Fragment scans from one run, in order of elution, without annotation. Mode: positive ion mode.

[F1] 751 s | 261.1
| m/z | rel. int. |
|---|---|
| 261.1 | 100 |
| 219.1 | 7 |
| 216.2 | 5 |
| 245.2 | 5 |
| 51.6 | 5 |
| 200.1 | 5 |
| 176.0 | 4 |
| 202.0 | 4 |
| 152.4 | 4 |
| 233.1 | 4 |
| 181.8 | 4 |
| 105.3 | 4 |
| 196.3 | 4 |
| 225.3 | 4 |
| 235.1 | 4 |
| 48.4 | 4 |
| 132.0 | 4 |
| 150.1 | 4 |
| 190.4 | 4 |
| 239.9 | 4 |
| 180.1 | 4 |
| 218.1 | 4 |

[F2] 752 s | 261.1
| m/z | rel. int. |
|---|---|
| 261.1 | 100 |
| 219.1 | 10 |
| 235.1 | 7 |
| 210.9 | 5 |
| 206.5 | 5 |
| 211.8 | 5 |
| 69.2 | 5 |
| 189.8 | 5 |
| 129.5 | 5 |
| 256.4 | 5 |
| 108.6 | 5 |
| 181.1 | 4 |
| 207.9 | 4 |
| 205.8 | 4 |
| 141.0 | 4 |
| 241.1 | 4 |
| 247.4 | 4 |
| 105.3 | 4 |
| 53.0 | 4 |
| 119.1 | 4 |
| 129.1 | 4 |
| 179.1 | 4 |

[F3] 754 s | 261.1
| m/z | rel. int. |
|---|---|
| 261.1 | 100 |
| 116.4 | 6 |
| 234.7 | 5 |
| 125.0 | 5 |
| 231.0 | 5 |
| 147.9 | 5 |
| 205.0 | 5 |
| 160.9 | 5 |
| 119.4 | 5 |
| 235.7 | 4 |
| 236.9 | 4 |
| 93.9 | 4 |
| 259.2 | 4 |
| 229.9 | 4 |
| 261.2 | 4 |
| 148.6 | 4 |
| 198.6 | 4 |
| 235.1 | 4 |
| 66.0 | 4 |
| 181.4 | 4 |
| 135.8 | 4 |
| 191.9 | 4 |

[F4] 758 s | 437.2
| m/z | rel. int. |
|---|---|
| 437.2 | 100 |
| 181.0 | 8 |
| 377.0 | 6 |
| 421.3 | 6 |
| 374.2 | 6 |
| 432.6 | 6 |
| 414.2 | 6 |
| 154.9 | 6 |
| 367.0 | 6 |
| 342.2 | 5 |
| 59.2 | 5 |
| 285.0 | 5 |
| 364.4 | 5 |
| 437.1 | 5 |
| 303.1 | 5 |
| 415.2 | 5 |
| 437.4 | 5 |
| 124.0 | 4 |
| 249.1 | 4 |
| 392.2 | 4 |
| 193.7 | 4 |
| 405.4 | 4 |

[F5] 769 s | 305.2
| m/z | rel. int. |
|---|---|
| 305.2 | 100 |
| 305.2 | 15 |
| 180.9 | 12 |
| 162.9 | 11 |
| 247.2 | 11 |
| 237.9 | 10 |
| 101.2 | 9 |
| 227.9 | 9 |
| 181.2 | 8 |
| 245.9 | 8 |
| 263.2 | 8 |
| 207.1 | 8 |
| 115.0 | 7 |
| 149.6 | 7 |
| 101.4 | 7 |
| 190.9 | 7 |
| 208.9 | 7 |
| 62.5 | 7 |
| 60.8 | 7 |
| 65.7 | 7 |
| 128.1 | 7 |
| 171.4 | 7 |

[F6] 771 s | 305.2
| m/z | rel. int. |
|---|---|
| 305.2 | 100 |
| 305.2 | 15 |
| 267.6 | 11 |
| 64.4 | 11 |
| 98.1 | 10 |
| 279.5 | 10 |
| 264.4 | 10 |
| 266.9 | 9 |
| 45.1 | 9 |
| 160.5 | 9 |
| 167.5 | 8 |
| 255.4 | 8 |
| 265.9 | 8 |
| 210.9 | 8 |
| 125.8 | 7 |
| 154.9 | 7 |
| 205.9 | 7 |
| 280.2 | 7 |
| 122.5 | 7 |
| 202.9 | 7 |
| 247.2 | 7 |
| 264.9 | 7 |

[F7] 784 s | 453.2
| m/z | rel. int. |
|---|---|
| 453.2 | 100 |
| 239.2 | 26 |
| 435.3 | 12 |
| 240.2 | 11 |
| 145.9 | 11 |
| 241.2 | 11 |
| 113.5 | 11 |
| 237.0 | 11 |
| 385.9 | 11 |
| 453.3 | 10 |
| 238.0 | 10 |
| 407.8 | 10 |
| 289.1 | 10 |
| 323.2 | 10 |
| 371.2 | 9 |
| 359.4 | 9 |
| 406.9 | 9 |
| 407.3 | 9 |
| 453.4 | 9 |
| 387.1 | 9 |
| 323.3 | 9 |
| 86.0 | 8 |

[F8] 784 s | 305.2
| m/z | rel. int. |
|---|---|
| 305.2 | 100 |
| 245.9 | 10 |
| 305.2 | 8 |
| 92.4 | 7 |
| 239.2 | 7 |
| 244.7 | 7 |
| 183.6 | 6 |
| 205.0 | 6 |
| 102.2 | 6 |
| 283.9 | 6 |
| 131.4 | 6 |
| 144.0 | 6 |
| 274.1 | 6 |
| 205.1 | 5 |
| 271.6 | 5 |
| 167.0 | 5 |
| 224.7 | 5 |
| 78.8 | 5 |
| 201.9 | 5 |
| 282.9 | 5 |
| 154.0 | 5 |
| 191.1 | 5 |

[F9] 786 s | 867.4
| m/z | rel. int. |
|---|---|
| 453.2 | 100 |
| 454.2 | 25 |
| 455.2 | 17 |
| 321.6 | 4 |

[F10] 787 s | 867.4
| m/z | rel. int. |
|---|---|
| 453.2 | 100 |
| 454.2 | 27 |
| 455.2 | 10 |

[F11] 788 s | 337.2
| m/z | rel. int. |
|---|---|
| 337.2 | 100 |
| 239.2 | 16 |
| 165.3 | 7 |
| 180.9 | 7 |
| 296.1 | 7 |
| 315.8 | 6 |
| 205.8 | 6 |
| 337.0 | 6 |
| 231.1 | 6 |
| 337.1 | 6 |
| 128.8 | 6 |
| 292.1 | 6 |
| 125.0 | 6 |
| 192.2 | 6 |
| 330.7 | 6 |
| 237.1 | 5 |
| 234.9 | 5 |
| 273.9 | 5 |
| 335.2 | 5 |
| 253.0 | 5 |
| 317.2 | 5 |
| 254.9 | 5 |

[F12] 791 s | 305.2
| m/z | rel. int. |
|---|---|
| 305.2 | 100 |
| 305.0 | 10 |
| 208.6 | 10 |
| 240.9 | 10 |
| 164.6 | 10 |
| 104.5 | 9 |
| 285.3 | 9 |
| 95.4 | 9 |
| 262.9 | 9 |
| 287.0 | 9 |
| 90.5 | 9 |
| 268.0 | 9 |
| 245.9 | 8 |
| 249.8 | 8 |
| 285.1 | 8 |
| 254.1 | 8 |
| 240.3 | 8 |
| 207.9 | 8 |
| 149.0 | 7 |
| 138.3 | 7 |
| 248.1 | 7 |
| 305.2 | 7 |

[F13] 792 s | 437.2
| m/z | rel. int. |
|---|---|
| 437.2 | 100 |
| 422.4 | 11 |
| 421.4 | 10 |
| 378.1 | 8 |
| 175.1 | 7 |
| 151.1 | 7 |
| 357.4 | 7 |
| 379.3 | 7 |
| 427.3 | 7 |
| 231.1 | 7 |
| 254.6 | 7 |
| 397.2 | 7 |
| 369.5 | 7 |
| 259.9 | 6 |
| 356.2 | 6 |
| 357.1 | 6 |
| 210.2 | 6 |
| 327.0 | 6 |
| 279.8 | 6 |
| 392.2 | 6 |
| 231.0 | 5 |
| 390.2 | 5 |

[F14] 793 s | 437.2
| m/z | rel. int. |
|---|---|
| 437.2 | 100 |
| 422.4 | 13 |
| 421.4 | 10 |
| 392.6 | 9 |
| 376.0 | 9 |
| 293.7 | 8 |
| 344.3 | 8 |
| 362.3 | 8 |
| 73.2 | 8 |
| 437.5 | 7 |
| 295.1 | 7 |
| 131.9 | 7 |
| 182.2 | 7 |
| 131.0 | 7 |
| 435.0 | 7 |
| 390.7 | 7 |
| 239.2 | 6 |
| 382.9 | 6 |
| 195.9 | 6 |
| 434.9 | 6 |
| 376.4 | 6 |
| 114.0 | 6 |

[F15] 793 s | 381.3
| m/z | rel. int. |
|---|---|
| 381.3 | 100 |
| 171.1 | 11 |
| 173.1 | 8 |
| 85.8 | 5 |
| 314.8 | 5 |
| 227.5 | 5 |
| 84.4 | 5 |
| 275.0 | 5 |
| 325.2 | 4 |
| 162.9 | 4 |
| 171.9 | 4 |
| 312.2 | 4 |
| 174.6 | 4 |
| 279.2 | 4 |
| 237.1 | 4 |
| 259.9 | 4 |
| 354.7 | 4 |
| 160.5 | 4 |
| 295.2 | 4 |
| 350.2 | 4 |
| 131.1 | 3 |
| 379.3 | 3 |

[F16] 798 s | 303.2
| m/z | rel. int. |
|---|---|
| 280.9 | 100 |
| 207.9 | 86 |
| 188.1 | 79 |
| 256.3 | 75 |
| 286.6 | 71 |
| 168.0 | 68 |
| 287.2 | 68 |
| 102.6 | 67 |
| 218.1 | 67 |
| 262.9 | 67 |
| 302.9 | 67 |
| 99.5 | 64 |
| 301.1 | 64 |
| 64.5 | 62 |
| 173.9 | 62 |
| 254.9 | 62 |
| 77.0 | 61 |
| 296.9 | 60 |
| 303.2 | 60 |
| 257.1 | 56 |
| 55.3 | 53 |
| 158.9 | 53 |

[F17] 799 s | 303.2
| m/z | rel. int. |
|---|---|
| 275.5 | 100 |
| 147.0 | 78 |
| 303.3 | 76 |
| 200.9 | 69 |
| 179.9 | 68 |
| 202.0 | 68 |
| 232.4 | 67 |
| 303.2 | 67 |
| 267.4 | 64 |
| 281.9 | 64 |
| 303.1 | 62 |
| 225.9 | 61 |
| 154.2 | 60 |
| 237.2 | 57 |
| 264.4 | 57 |
| 120.9 | 56 |
| 173.1 | 56 |
| 203.2 | 54 |
| 232.9 | 54 |
| 190.9 | 51 |
| 296.4 | 51 |
| 301.2 | 51 |

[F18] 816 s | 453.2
| m/z | rel. int. |
|---|---|
| 453.2 | 100 |
| 407.8 | 6 |
| 274.9 | 5 |
| 449.8 | 5 |
| 450.7 | 5 |
| 408.8 | 5 |
| 452.9 | 5 |
| 445.2 | 5 |
| 205.1 | 5 |
| 322.0 | 5 |
| 415.0 | 5 |
| 450.4 | 5 |
| 451.2 | 5 |
| 237.2 | 4 |
| 344.1 | 4 |
| 221.2 | 4 |
| 285.5 | 4 |
| 265.9 | 4 |
| 325.8 | 4 |
| 409.1 | 4 |
| 87.1 | 4 |
| 236.1 | 4 |

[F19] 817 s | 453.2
| m/z | rel. int. |
|---|---|
| 453.2 | 100 |
| 91.4 | 11 |
| 355.6 | 9 |
| 170.4 | 8 |
| 422.8 | 7 |
| 183.3 | 7 |
| 374.9 | 7 |
| 403.5 | 7 |
| 321.1 | 7 |
| 434.6 | 7 |
| 239.7 | 7 |
| 232.1 | 7 |
| 244.0 | 6 |
| 354.2 | 6 |
| 451.4 | 6 |
| 384.8 | 6 |
| 418.8 | 6 |
| 263.1 | 5 |
| 325.9 | 5 |
| 418.5 | 5 |
| 453.0 | 5 |
| 453.1 | 5 |

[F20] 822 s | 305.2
| m/z | rel. int. |
|---|---|
| 305.2 | 100 |
| 305.2 | 13 |
| 285.3 | 10 |
| 298.9 | 9 |
| 305.3 | 9 |
| 176.9 | 8 |
| 102.7 | 8 |
| 149.1 | 8 |
| 245.2 | 8 |
| 274.6 | 8 |
| 156.0 | 8 |
| 184.9 | 8 |
| 304.9 | 8 |
| 183.8 | 7 |
| 239.2 | 7 |
| 181.9 | 7 |
| 305.2 | 7 |
| 176.9 | 7 |
| 254.5 | 7 |
| 191.9 | 7 |
| 230.8 | 7 |
| 288.4 | 7 |

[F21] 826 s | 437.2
| m/z | rel. int. |
|---|---|
| 437.2 | 100 |
| 421.4 | 23 |
| 422.4 | 13 |
| 437.3 | 11 |
| 419.2 | 10 |
| 132.9 | 10 |
| 104.0 | 9 |
| 420.4 | 8 |
| 252.0 | 8 |
| 382.8 | 8 |
| 266.0 | 8 |
| 382.3 | 7 |
| 168.0 | 7 |
| 166.0 | 7 |
| 265.7 | 7 |
| 113.0 | 7 |
| 252.8 | 7 |
| 415.5 | 7 |
| 222.2 | 7 |
| 292.8 | 7 |
| 389.8 | 7 |
| 397.0 | 6 |

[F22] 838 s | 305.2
| m/z | rel. int. |
|---|---|
| 305.2 | 100 |
| 303.1 | 15 |
| 305.3 | 9 |
| 225.5 | 4 |
| 280.9 | 4 |
| 188.0 | 4 |
| 201.1 | 4 |
| 154.5 | 4 |
| 207.5 | 3 |
| 241.2 | 3 |
| 247.9 | 3 |
| 293.9 | 3 |
| 107.1 | 3 |
| 149.0 | 3 |
| 177.1 | 3 |
| 303.2 | 3 |
| 72.0 | 3 |
| 217.7 | 3 |
| 227.1 | 3 |
| 263.9 | 3 |
| 287.1 | 3 |
| 195.4 | 3 |

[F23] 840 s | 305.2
| m/z | rel. int. |
|---|---|
| 305.2 | 100 |
| 303.1 | 23 |
| 305.2 | 7 |
| 150.2 | 7 |
| 302.9 | 6 |
| 158.2 | 6 |
| 277.8 | 6 |
| 50.7 | 5 |
| 217.9 | 5 |
| 256.8 | 5 |
| 122.4 | 5 |
| 283.9 | 5 |
| 303.3 | 5 |
| 152.5 | 5 |
| 216.9 | 4 |
| 304.9 | 4 |
| 115.8 | 4 |
| 267.0 | 4 |
| 113.7 | 4 |
| 176.9 | 4 |
| 291.8 | 4 |
| 276.2 | 4 |

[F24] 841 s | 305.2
| m/z | rel. int. |
|---|---|
| 305.2 | 100 |
| 303.1 | 21 |
| 305.3 | 7 |
| 282.1 | 5 |
| 286.9 | 5 |
| 120.2 | 5 |
| 209.9 | 4 |
| 221.1 | 4 |
| 304.9 | 4 |
| 163.1 | 4 |
| 243.6 | 4 |
| 218.1 | 4 |
| 163.1 | 4 |
| 282.1 | 4 |
| 300.8 | 4 |
| 280.9 | 4 |
| 303.2 | 4 |
| 303.0 | 4 |
| 202.1 | 3 |
| 271.0 | 3 |
| 305.5 | 3 |
| 51.1 | 3 |

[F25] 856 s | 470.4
| m/z | rel. int. |
|---|---|
| 470.4 | 100 |
| 226.3 | 27 |
| 214.2 | 17 |
| 244.3 | 13 |
| 111.3 | 12 |
| 215.1 | 11 |
| 272.2 | 11 |
| 423.2 | 10 |
| 439.9 | 10 |
| 319.1 | 10 |
| 271.2 | 9 |
| 413.3 | 9 |
| 458.5 | 9 |
| 191.8 | 9 |
| 141.1 | 8 |
| 199.4 | 8 |
| 261.2 | 8 |
| 207.9 | 8 |
| 227.3 | 8 |
| 247.0 | 8 |
| 341.3 | 8 |
| 449.1 | 8 |

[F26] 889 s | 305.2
| m/z | rel. int. |
|---|---|
| 305.2 | 100 |
| 303.1 | 11 |
| 297.2 | 8 |
| 96.1 | 8 |
| 287.4 | 8 |
| 305.2 | 7 |
| 286.0 | 7 |
| 143.1 | 7 |
| 219.4 | 7 |
| 289.0 | 7 |
| 196.6 | 7 |
| 280.9 | 7 |
| 98.2 | 6 |
| 102.8 | 6 |
| 106.5 | 6 |
| 145.2 | 6 |
| 151.1 | 6 |
| 299.4 | 6 |
| 264.5 | 6 |
| 183.5 | 6 |
| 190.7 | 5 |
| 68.8 | 5 |

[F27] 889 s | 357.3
| m/z | rel. int. |
|---|---|
| 357.3 | 100 |
| 315.2 | 15 |
| 91.5 | 7 |
| 318.3 | 7 |
| 233.3 | 7 |
| 246.9 | 7 |
| 355.2 | 7 |
| 162.1 | 6 |
| 357.0 | 6 |
| 357.1 | 6 |
| 145.1 | 6 |
| 339.3 | 6 |
| 355.3 | 6 |
| 131.1 | 5 |
| 335.9 | 5 |
| 357.3 | 5 |
| 357.2 | 5 |

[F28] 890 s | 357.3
| m/z | rel. int. |
|---|---|
| 357.3 | 100 |
| 314.0 | 7 |
| 357.2 | 5 |
| 266.2 | 5 |
| 319.5 | 5 |
| 55.3 | 5 |
| 315.2 | 5 |
| 323.2 | 4 |
| 161.1 | 4 |
| 120.1 | 4 |
| 231.0 | 4 |
| 343.2 | 4 |
| 203.3 | 4 |
| 297.3 | 4 |
| 325.1 | 4 |
| 334.3 | 4 |
| 315.4 | 4 |
| 48.7 | 4 |
| 98.2 | 4 |

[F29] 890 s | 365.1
| m/z | rel. int. |
|---|---|
| 365.1 | 100 |
| 159.0 | 11 |
| 217.0 | 10 |
| 269.2 | 9 |
| 327.2 | 9 |
| 345.3 | 9 |
| 197.1 | 9 |
| 226.9 | 9 |
| 327.1 | 8 |
| 252.9 | 7 |
| 321.1 | 7 |
| 231.0 | 7 |
| 345.2 | 7 |
| 333.1 | 7 |

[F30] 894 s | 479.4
| m/z | rel. int. |
|---|---|
| 479.4 | 100 |
| 462.4 | 23 |
| 461.4 | 17 |
| 463.4 | 10 |
| 225.1 | 9 |
| 467.7 | 8 |
| 452.8 | 7 |
| 393.0 | 6 |
| 477.4 | 6 |
| 477.3 | 6 |
| 217.6 | 6 |
| 95.0 | 5 |
| 479.1 | 5 |
| 169.0 | 5 |
| 228.6 | 5 |
| 447.3 | 5 |
| 477.2 | 5 |
| 319.3 | 5 |
| 344.7 | 5 |
| 472.8 | 5 |
| 103.1 | 5 |
| 241.1 | 5 |

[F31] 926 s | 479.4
| m/z | rel. int. |
|---|---|
| 479.4 | 100 |
| 461.4 | 27 |
| 462.4 | 15 |
| 225.1 | 13 |
| 321.3 | 11 |
| 423.4 | 8 |
| 323.6 | 7 |
| 402.7 | 6 |
| 397.2 | 6 |
| 213.1 | 6 |
| 421.4 | 6 |
| 125.1 | 5 |
| 125.1 | 5 |
| 220.0 | 5 |
| 261.3 | 5 |
| 363.5 | 5 |
| 333.2 | 5 |
| 252.0 | 5 |
| 422.4 | 5 |
| 479.1 | 5 |
| 419.1 | 5 |
| 479.3 | 5 |

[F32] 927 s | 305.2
| m/z | rel. int. |
|---|---|
| 305.2 | 100 |
| 149.0 | 12 |
| 305.2 | 9 |
| 304.9 | 7 |
| 114.3 | 6 |
| 208.9 | 5 |
| 270.0 | 5 |
| 176.0 | 5 |
| 210.9 | 5 |
| 229.3 | 5 |
| 78.9 | 5 |
| 142.9 | 4 |
| 246.9 | 4 |
| 259.2 | 4 |
| 290.3 | 4 |
| 249.1 | 4 |
| 303.1 | 4 |
| 305.0 | 4 |
| 135.5 | 4 |
| 227.2 | 4 |
| 47.9 | 4 |
| 183.2 | 4 |

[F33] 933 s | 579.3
| m/z | rel. int. |
|---|---|
| 301.1 | 100 |
| 302.1 | 13 |
| 577.5 | 11 |
| 298.3 | 8 |
| 280.3 | 7 |
| 219.2 | 7 |
| 245.1 | 7 |
| 298.3 | 7 |
| 304.1 | 6 |
| 536.2 | 6 |
| 303.1 | 6 |
| 540.9 | 6 |
| 126.7 | 6 |
| 149.4 | 6 |
| 369.1 | 6 |
| 372.2 | 6 |
| 319.1 | 6 |
| 141.9 | 6 |
| 305.2 | 6 |
| 425.8 | 6 |
| 248.6 | 5 |
| 302.9 | 5 |

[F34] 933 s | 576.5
| m/z | rel. int. |
|---|---|
| 301.1 | 100 |
| 302.1 | 17 |
| 298.3 | 15 |
| 269.3 | 11 |
| 576.5 | 10 |
| 344.2 | 9 |
| 573.8 | 9 |
| 219.2 | 8 |
| 151.1 | 8 |
| 261.7 | 8 |
| 316.3 | 8 |
| 444.9 | 8 |
| 230.1 | 7 |
| 119.6 | 7 |
| 261.2 | 7 |
| 528.3 | 7 |
| 245.1 | 7 |
| 301.2 | 7 |
| 431.3 | 7 |
| 227.3 | 7 |
| 442.9 | 6 |
| 149.0 | 6 |

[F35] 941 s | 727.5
| m/z | rel. int. |
|---|---|
| 727.5 | 100 |
| 725.4 | 15 |
| 562.1 | 12 |
| 727.6 | 12 |
| 477.3 | 9 |
| 464.0 | 9 |
| 166.1 | 9 |
| 375.2 | 8 |
| 214.1 | 8 |
| 685.0 | 8 |
| 708.0 | 8 |
| 723.5 | 8 |
| 135.0 | 7 |
| 306.2 | 7 |
| 413.7 | 7 |
| 507.3 | 7 |
| 553.3 | 7 |
| 449.3 | 7 |
| 692.7 | 7 |
| 247.1 | 6 |
| 355.3 | 6 |
| 469.4 | 6 |

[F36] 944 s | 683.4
| m/z | rel. int. |
|---|---|
| 683.4 | 100 |
| 597.3 | 10 |
| 283.2 | 8 |
| 429.3 | 6 |
| 479.7 | 5 |
| 352.9 | 5 |
| 379.9 | 5 |
| 683.1 | 5 |
| 293.9 | 5 |
| 259.1 | 5 |
| 603.2 | 5 |
| 681.8 | 5 |
| 683.2 | 5 |
| 181.9 | 5 |
| 464.8 | 5 |
| 404.8 | 5 |
| 408.8 | 5 |
| 228.0 | 5 |
| 571.9 | 5 |
| 330.2 | 5 |
| 345.2 | 5 |
| 414.3 | 5 |

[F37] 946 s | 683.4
| m/z | rel. int. |
|---|---|
| 683.4 | 100 |
| 597.3 | 4 |
| 411.6 | 4 |
| 679.5 | 4 |
| 681.7 | 4 |
| 260.6 | 3 |
| 419.6 | 3 |
| 611.3 | 3 |
| 108.0 | 3 |
| 213.0 | 3 |
| 499.0 | 3 |
| 155.1 | 3 |
| 272.2 | 3 |
| 324.7 | 3 |
| 567.8 | 3 |
| 651.9 | 3 |
| 109.1 | 3 |
| 249.1 | 3 |
| 561.0 | 3 |
| 159.0 | 3 |
| 371.2 | 3 |
| 419.2 | 3 |

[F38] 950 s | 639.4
| m/z | rel. int. |
|---|---|
| 639.4 | 100 |
| 245.1 | 3 |
| 368.5 | 3 |
| 512.4 | 3 |
| 511.8 | 2 |
| 571.8 | 2 |
| 602.9 | 2 |
| 467.3 | 2 |
| 635.9 | 2 |
| 159.0 | 2 |
| 301.1 | 2 |
| 419.3 | 2 |
| 289.1 | 2 |
| 363.9 | 2 |
| 420.2 | 2 |
| 581.8 | 2 |
| 639.2 | 2 |
| 543.4 | 2 |
| 357.2 | 2 |
| 414.3 | 2 |
| 442.2 | 2 |
| 322.2 | 2 |

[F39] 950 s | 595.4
| m/z | rel. int. |
|---|---|
| 595.4 | 100 |
| 509.3 | 7 |
| 338.3 | 6 |
| 593.1 | 6 |
| 495.2 | 5 |
| 127.0 | 5 |
| 171.1 | 5 |
| 481.2 | 5 |
| 595.5 | 5 |
| 141.1 | 5 |
| 495.5 | 5 |
| 45.4 | 4 |
| 419.4 | 4 |
| 323.3 | 4 |
| 525.3 | 4 |
| 530.0 | 4 |
| 537.4 | 4 |
| 556.9 | 4 |
| 222.9 | 4 |
| 310.3 | 4 |
| 347.5 | 4 |
| 390.8 | 4 |

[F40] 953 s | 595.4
| m/z | rel. int. |
|---|---|
| 595.4 | 100 |
| 509.3 | 6 |
| 595.3 | 4 |
| 298.3 | 4 |
| 549.9 | 3 |
| 347.2 | 3 |
| 155.1 | 2 |
| 287.1 | 2 |
| 391.0 | 2 |
| 186.1 | 2 |
| 216.1 | 2 |
| 438.1 | 2 |
| 593.3 | 2 |
| 595.3 | 2 |
| 184.1 | 2 |
| 415.1 | 2 |
| 591.3 | 2 |
| 592.8 | 2 |
| 593.5 | 2 |
| 266.1 | 2 |
| 127.0 | 2 |
| 548.4 | 2 |

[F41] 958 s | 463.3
| m/z | rel. int. |
|---|---|
| 463.3 | 100 |
| 186.1 | 10 |
| 349.5 | 7 |
| 405.3 | 7 |
| 338.2 | 7 |
| 45.0 | 7 |
| 201.3 | 7 |
| 285.0 | 7 |
| 294.0 | 6 |
| 171.1 | 6 |
| 365.2 | 6 |
| 377.2 | 6 |
| 463.0 | 6 |
| 348.4 | 6 |
| 423.0 | 6 |
| 127.0 | 6 |
| 223.1 | 6 |
| 416.2 | 6 |
| 111.0 | 6 |
| 377.2 | 5 |
| 199.1 | 5 |
| 432.8 | 5 |

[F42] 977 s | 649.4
| m/z | rel. int. |
|---|---|
| 649.4 | 100 |
| 151.0 | 13 |
| 581.4 | 12 |
| 227.0 | 12 |
| 421.3 | 12 |
| 646.9 | 11 |
| 377.2 | 10 |
| 201.0 | 10 |
| 379.2 | 10 |
| 573.9 | 9 |
| 533.2 | 9 |
| 549.2 | 9 |
| 629.5 | 9 |
| 512.5 | 9 |
| 344.7 | 9 |
| 435.5 | 9 |
| 519.1 | 9 |
| 522.1 | 9 |
| 637.5 | 9 |
| 646.5 | 9 |
| 455.3 | 8 |
| 550.8 | 8 |

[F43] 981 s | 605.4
| m/z | rel. int. |
|---|---|
| 605.4 | 100 |
| 603.4 | 10 |
| 458.2 | 8 |
| 603.4 | 8 |
| 369.2 | 7 |
| 173.1 | 7 |
| 331.2 | 7 |
| 538.0 | 7 |
| 294.1 | 7 |
| 517.8 | 7 |
| 217.1 | 6 |
| 466.8 | 6 |
| 469.4 | 6 |
| 174.1 | 6 |
| 414.8 | 6 |
| 293.2 | 6 |
| 319.2 | 6 |
| 469.9 | 6 |
| 439.3 | 6 |
| 275.3 | 5 |
| 276.9 | 5 |
| 386.9 | 5 |

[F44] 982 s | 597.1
| m/z | rel. int. |
|---|---|
| 597.1 | 100 |
| 141.0 | 10 |
| 311.2 | 9 |
| 594.4 | 9 |
| 394.8 | 8 |
| 197.1 | 8 |
| 564.4 | 7 |
| 137.1 | 7 |
| 310.2 | 7 |
| 253.2 | 7 |
| 127.0 | 7 |
| 177.1 | 7 |
| 415.2 | 7 |
| 506.9 | 7 |
| 301.1 | 6 |
| 578.4 | 6 |
| 362.8 | 6 |
| 595.4 | 6 |
| 325.1 | 6 |
| 356.9 | 6 |
| 362.9 | 6 |
| 509.8 | 6 |

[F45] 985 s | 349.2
| m/z | rel. int. |
|---|---|
| 349.2 | 100 |
| 145.3 | 11 |
| 189.5 | 8 |
| 237.1 | 8 |
| 117.0 | 7 |
| 137.0 | 7 |
| 100.4 | 6 |
| 167.0 | 6 |
| 318.0 | 6 |
| 161.2 | 6 |
| 333.3 | 6 |
| 107.1 | 6 |
| 349.3 | 6 |
| 131.9 | 6 |
| 217.7 | 6 |
| 235.2 | 6 |
| 304.7 | 5 |
| 347.2 | 5 |
| 69.1 | 5 |
| 170.8 | 5 |
| 237.7 | 5 |
| 252.1 | 5 |

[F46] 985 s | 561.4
| m/z | rel. int. |
|---|---|
| 561.4 | 100 |
| 561.1 | 12 |
| 275.1 | 9 |
| 215.6 | 9 |
| 141.0 | 8 |
| 539.5 | 8 |
| 179.6 | 8 |
| 185.1 | 8 |
| 537.0 | 8 |
| 163.3 | 7 |
| 224.4 | 7 |
| 221.0 | 7 |
| 525.1 | 7 |
| 173.1 | 7 |
| 557.8 | 7 |
| 225.5 | 6 |
| 247.9 | 6 |
| 302.1 | 6 |
| 545.5 | 6 |
| 558.5 | 6 |
| 190.0 | 6 |
| 275.9 | 6 |

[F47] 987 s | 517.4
| m/z | rel. int. |
|---|---|
| 517.4 | 100 |
| 173.1 | 8 |
| 483.4 | 8 |
| 486.3 | 7 |
| 504.3 | 7 |
| 385.3 | 7 |
| 496.3 | 7 |
| 402.8 | 7 |
| 381.0 | 6 |
| 414.2 | 6 |
| 517.3 | 6 |
| 380.9 | 6 |
| 474.0 | 6 |
| 515.3 | 4 |

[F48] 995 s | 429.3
| m/z | rel. int. |
|---|---|
| 429.3 | 100 |
| 360.2 | 8 |
| 427.3 | 7 |
| 105.1 | 7 |
| 364.9 | 7 |
| 127.0 | 7 |
| 262.5 | 6 |
| 388.2 | 6 |
| 426.2 | 6 |
| 163.0 | 6 |
| 77.7 | 6 |
| 227.0 | 6 |
| 398.2 | 6 |
| 330.2 | 5 |
| 365.2 | 5 |
| 427.2 | 5 |
| 64.3 | 5 |
| 159.0 | 5 |
| 125.1 | 5 |

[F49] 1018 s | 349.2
| m/z | rel. int. |
|---|---|
| 349.2 | 100 |
| 239.9 | 8 |
| 310.1 | 8 |
| 335.3 | 8 |
| 347.2 | 7 |
| 337.1 | 7 |
| 347.2 | 7 |
| 209.2 | 7 |
| 318.9 | 7 |
| 347.3 | 7 |
| 151.1 | 6 |
| 332.9 | 6 |
| 79.5 | 6 |
| 149.0 | 6 |
| 202.0 | 6 |
| 305.1 | 6 |
| 311.3 | 6 |
| 315.2 | 6 |
| 280.2 | 5 |

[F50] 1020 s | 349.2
| m/z | rel. int. |
|---|---|
| 349.2 | 100 |
| 85.6 | 8 |
| 95.8 | 8 |
| 46.0 | 8 |
| 214.1 | 8 |
| 143.4 | 7 |
| 116.9 | 7 |
| 323.4 | 7 |
| 218.9 | 7 |
| 233.8 | 7 |
| 106.6 | 6 |
| 287.3 | 6 |
| 110.0 | 6 |
| 130.0 | 6 |
| 102.1 | 6 |
| 305.1 | 6 |
| 230.1 | 6 |
| 294.2 | 6 |
| 349.3 | 5 |

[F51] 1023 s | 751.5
| m/z | rel. int. |
|---|---|
| 751.5 | 100 |
| 751.4 | 12 |
| 113.5 | 6 |
| 270.9 | 6 |
| 499.3 | 6 |
| 606.6 | 6 |
| 748.7 | 6 |
| 433.0 | 6 |
| 751.7 | 6 |
| 724.0 | 5 |
| 566.9 | 5 |
| 681.8 | 5 |
| 710.4 | 5 |
| 366.1 | 5 |
| 675.6 | 5 |
| 314.1 | 5 |
| 402.7 | 5 |
| 227.0 | 5 |
| 363.2 | 5 |
| 544.0 | 5 |
| 619.0 | 5 |
| 632.1 | 5 |

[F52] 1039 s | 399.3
| m/z | rel. int. |
|---|---|
| 399.3 | 100 |
| 275.1 | 10 |
| 397.3 | 8 |
| 159.0 | 8 |
| 313.9 | 8 |
| 150.6 | 8 |
| 396.2 | 7 |
| 399.1 | 7 |
| 173.1 | 7 |
| 397.4 | 7 |
| 195.9 | 7 |
| 376.2 | 7 |
| 140.0 | 7 |
| 185.9 | 7 |
| 163.1 | 7 |
| 225.1 | 7 |
| 319.3 | 6 |
| 381.3 | 6 |
| 121.1 | 6 |
| 299.2 | 6 |
| 373.1 | 6 |
| 356.2 | 6 |

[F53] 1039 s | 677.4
| m/z | rel. int. |
|---|---|
| 677.4 | 100 |
| 545.3 | 11 |
| 674.4 | 11 |
| 373.2 | 11 |
| 405.9 | 9 |
| 118.1 | 9 |
| 135.0 | 9 |
| 219.2 | 9 |
| 543.2 | 9 |
| 159.0 | 9 |
| 388.9 | 9 |
| 530.2 | 9 |
| 375.3 | 8 |
| 515.6 | 8 |
| 266.0 | 8 |
| 421.4 | 8 |
| 442.9 | 8 |
| 561.6 | 8 |
| 573.5 | 8 |
| 385.2 | 8 |
| 407.2 | 8 |
| 619.4 | 8 |

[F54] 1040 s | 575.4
| m/z | rel. int. |
|---|---|
| 575.4 | 100 |
| 572.4 | 2 |
| 173.1 | 2 |
| 575.2 | 2 |
| 573.8 | 2 |
| 216.0 | 2 |
| 396.4 | 2 |
| 386.5 | 2 |
| 446.1 | 2 |
| 573.4 | 2 |
| 221.2 | 2 |
| 367.5 | 2 |
| 161.1 | 1 |
| 387.7 | 1 |
| 513.2 | 1 |
| 532.2 | 1 |
| 133.1 | 1 |
| 305.0 | 1 |
| 516.0 | 1 |
| 565.4 | 1 |
| 327.2 | 1 |
| 553.4 | 1 |

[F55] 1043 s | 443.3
| m/z | rel. int. |
|---|---|
| 443.3 | 100 |
| 124.1 | 10 |
| 386.4 | 9 |
| 273.1 | 8 |
| 266.8 | 8 |
| 429.1 | 8 |
| 337.2 | 7 |
| 389.2 | 7 |
| 441.5 | 7 |
| 151.3 | 7 |
| 381.2 | 7 |
| 440.4 | 7 |
| 249.9 | 7 |
| 185.9 | 6 |
| 188.0 | 6 |
| 395.2 | 6 |
| 417.2 | 6 |
| 443.4 | 6 |
| 325.9 | 6 |
| 373.2 | 6 |
| 422.4 | 6 |
| 373.2 | 6 |

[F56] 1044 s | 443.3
| m/z | rel. int. |
|---|---|
| 443.3 | 100 |
| 151.2 | 8 |
| 129.3 | 8 |
| 443.4 | 7 |
| 216.5 | 7 |
| 227.0 | 6 |
| 248.7 | 6 |
| 340.1 | 6 |
| 422.4 | 6 |
| 212.7 | 6 |
| 360.2 | 6 |
| 407.4 | 6 |
| 177.1 | 5 |
| 135.0 | 5 |
| 237.2 | 5 |
| 266.9 | 5 |
| 429.3 | 5 |
| 206.9 | 5 |
| 268.2 | 5 |
| 321.6 | 5 |
| 332.8 | 5 |
| 283.8 | 5 |

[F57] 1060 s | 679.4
| m/z | rel. int. |
|---|---|
| 679.4 | 100 |
| 677.4 | 8 |
| 301.2 | 7 |
| 323.2 | 6 |
| 659.6 | 6 |
| 379.3 | 6 |
| 404.2 | 6 |
| 421.4 | 6 |
| 553.7 | 6 |
| 264.8 | 6 |
| 540.9 | 5 |
| 152.9 | 5 |
| 549.7 | 5 |
| 569.7 | 5 |
| 662.9 | 5 |
| 677.6 | 5 |
| 536.0 | 5 |
| 233.1 | 5 |
| 280.1 | 5 |
| 305.0 | 5 |
| 335.2 | 5 |
| 499.0 | 5 |

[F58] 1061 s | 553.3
| m/z | rel. int. |
|---|---|
| 553.3 | 100 |
| 419.2 | 12 |
| 449.2 | 10 |
| 551.5 | 9 |
| 491.3 | 8 |
| 540.3 | 8 |
| 427.8 | 7 |
| 535.4 | 7 |
| 227.0 | 7 |
| 551.4 | 7 |
| 529.5 | 7 |
| 309.2 | 6 |
| 429.8 | 6 |
| 257.2 | 6 |
| 300.0 | 6 |
| 485.3 | 6 |
| 534.4 | 6 |
| 338.1 | 6 |
| 321.9 | 6 |
| 420.2 | 6 |
| 457.9 | 6 |
| 464.5 | 6 |

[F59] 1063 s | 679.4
| m/z | rel. int. |
|---|---|
| 679.4 | 100 |
| 677.5 | 10 |
| 643.4 | 8 |
| 380.3 | 8 |
| 147.1 | 8 |
| 429.3 | 8 |
| 75.6 | 7 |
| 150.1 | 7 |
| 311.3 | 7 |
| 239.9 | 7 |
| 422.3 | 7 |
| 679.6 | 6 |
| 146.1 | 6 |
| 323.2 | 6 |
| 511.5 | 6 |
| 658.6 | 6 |
| 199.0 | 6 |
| 227.0 | 6 |
| 554.2 | 6 |
| 404.9 | 6 |
| 553.3 | 6 |
| 610.9 | 6 |

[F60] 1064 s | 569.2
| m/z | rel. int. |
|---|---|
| 569.2 | 100 |
| 227.0 | 12 |
| 159.0 | 11 |
| 220.4 | 8 |
| 288.6 | 8 |
| 312.3 | 8 |
| 293.1 | 7 |
| 225.0 | 7 |
| 243.2 | 7 |
| 387.8 | 7 |
| 354.4 | 7 |
| 437.2 | 7 |
| 523.3 | 6 |
| 335.3 | 6 |
| 293.0 | 6 |
| 294.9 | 6 |
| 499.5 | 6 |
| 362.9 | 6 |
| 127.8 | 6 |
| 569.2 | 6 |
| 564.5 | 5 |
| 567.1 | 5 |

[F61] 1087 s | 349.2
| m/z | rel. int. |
|---|---|
| 349.2 | 100 |
| 126.1 | 5 |
| 122.1 | 4 |
| 218.2 | 4 |
| 223.2 | 4 |
| 52.1 | 4 |
| 313.8 | 4 |
| 347.3 | 4 |
| 157.2 | 4 |
| 122.0 | 4 |
| 235.2 | 4 |
| 142.9 | 4 |
| 264.5 | 4 |
| 283.3 | 4 |
| 303.0 | 4 |
| 271.2 | 3 |
| 303.2 | 3 |
| 347.2 | 3 |
| 207.0 | 3 |
| 349.3 | 3 |
| 262.8 | 3 |
| 236.9 | 3 |

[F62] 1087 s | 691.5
| m/z | rel. int. |
|---|---|
| 691.5 | 100 |
| 88.3 | 9 |
| 135.0 | 8 |
| 360.9 | 7 |
| 153.1 | 6 |
| 689.4 | 6 |
| 176.1 | 5 |
| 193.0 | 5 |
| 556.0 | 5 |
| 561.8 | 5 |
| 664.0 | 5 |
| 248.6 | 5 |
| 330.2 | 5 |
| 562.8 | 5 |
| 621.4 | 5 |
| 635.9 | 5 |
| 159.0 | 5 |
| 244.1 | 5 |
| 345.7 | 5 |
| 298.1 | 5 |
| 371.2 | 5 |
| 429.3 | 5 |

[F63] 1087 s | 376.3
| m/z | rel. int. |
|---|---|
| 376.3 | 100 |
| 309.2 | 12 |
| 306.2 | 12 |
| 172.5 | 9 |
| 205.1 | 9 |
| 162.5 | 8 |
| 374.4 | 8 |
| 228.7 | 7 |
| 325.1 | 7 |
| 372.9 | 7 |
| 376.4 | 7 |
| 91.0 | 7 |
| 169.0 | 6 |
| 217.3 | 6 |
| 175.9 | 6 |
| 319.2 | 6 |

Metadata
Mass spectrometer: maXis
Study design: Microbial isolates (bacteria, fungi, cyanobacteria) were cultured from a Peltigera hymenina lichen on different agar media and extracted for LC-MS/MS. The data were co-networked with lichen scrape spectra to assign molecules to producer microbes.
Run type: blank
Data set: Lichen isolates
